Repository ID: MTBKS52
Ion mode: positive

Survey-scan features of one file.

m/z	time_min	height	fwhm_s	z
117.964	14.54	1.2e1	7	-
113.968	14.55	2.3e1	5	-
620.570	14.55	1.2e1	4	-
101.976	14.55	6.1e0	4	-
510.468	14.55	1.4e1	4	-
580.162	14.55	1.2e1	6	-
313.895	14.56	2.5e1	3	-
304.962	14.56	1.5e1	9	-
1023.372	14.56	1.1e1	5	-
113.523	14.56	7.7e0	5	-
109.526	14.56	6.1e0	6	-
492.435	14.57	1.9e1	8	-
338.331	14.57	1.8e1	2	-
480.423	14.57	1.2e1	6	-
470.436	14.57	1.2e1	8	-
631.574	14.57	7.1e0	4	-
536.162	14.58	2.8e1	5	-
538.166	14.58	2.4e1	5	-
947.465	14.58	1.3e1	4	-
687.077	14.59	1.5e1	7	-
512.198	14.59	1.1e1	4	-
507.239	14.60	2.5e1	3	-
1021.387	14.60	1.8e1	6	-
284.903	14.61	2.3e1	8	-
588.514	14.61	1.6e1	6	-
498.465	14.61	1.3e1	6	-
610.584	14.61	1.0e1	4	-
552.511	14.62	2.2e1	5	-
100.018	14.62	1.7e1	15	-
140.997	14.63	4.9e1	6	-
290.598	14.63	3.2e1	5	-
457.303	14.63	1.1e1	4	-
165.988	14.64	1.9e1	5	-
543.162	14.64	1.7e1	4	-
453.774	14.64	1.2e1	6	-
514.413	14.64	6.1e0	3	-
478.409	14.65	1.5e1	6	-
494.761	14.65	1.0e1	3	-
1019.393	14.65	9.1e0	5	-
183.968	14.65	7.1e0	4	-
101.078	14.66	2.2e1	13	-
538.159	14.66	1.7e1	4	-
114.020	14.66	1.5e1	3	-
566.548	14.66	1.3e1	4	-
483.253	14.66	3.6e1	4	-
271.087	14.66	3.1e1	5	-
550.499	14.66	1.5e1	3	-
138.985	14.66	1.4e1	5	-
634.604	14.66	1.0e1	5	-
594.554	14.67	1.3e1	3	-
578.159	14.68	2.0e1	7	-
101.516	14.68	1.3e1	2	-
470.450	14.68	1.1e1	7	-
732.392	14.68	1.1e1	3	-
537.166	14.69	3.7e1	4	-
302.972	14.69	2.1e1	7	-
158.969	14.69	2.0e1	10	-
114.024	14.69	1.0e1	6	-
514.506	14.70	7.1e0	3	-
506.439	14.71	2.6e1	8	-
539.509	14.71	1.0e1	7	-
165.992	14.71	2.3e1	5	-
113.970	14.71	2.0e1	4	-
102.513	14.71	7.1e0	4	-
137.968	14.72	1.6e1	8	-
562.512	14.72	1.4e1	4	-
138.979	14.72	1.1e1	6	-
579.529	14.72	1.1e1	4	-
518.445	14.72	1.1e1	3	-
508.461	14.73	2.3e1	8	-
510.474	14.73	1.8e1	5	-
485.261	14.73	1.4e1	4	-
101.012	14.73	1.2e1	5	-
512.494	14.74	1.8e1	5	-
291.609	14.74	1.4e1	5	-
451.441	14.74	1.0e1	5	-
534.475	14.75	2.1e1	7	-
286.896	14.75	1.4e1	5	-
147.956	14.75	8.5e0	6	-
113.523	14.75	7.7e0	5	-
270.095	14.76	3.3e1	3	-
113.968	14.76	2.5e1	6	-
586.493	14.76	1.0e1	5	-
549.483	14.76	9.9e0	4	-
245.877	14.76	2.6e1	4	-
482.458	14.76	2.1e1	4	-
507.460	14.76	7.1e0	4	-
117.960	14.76	6.1e0	6	-
504.438	14.77	1.7e1	4	-
490.423	14.77	9.9e0	3	-
182.186	14.77	8.1e0	5	-
589.511	14.77	7.1e0	6	-
540.159	14.78	1.5e1	4	-
715.139	14.78	1.5e1	4	-
543.181	14.79	1.5e1	7	-
114.018	14.79	1.2e1	4	-
578.161	14.79	1.2e1	7	-
457.295	14.79	9.4e0	5	-
313.895	14.80	2.0e1	6	-
271.089	14.80	1.6e1	5	-
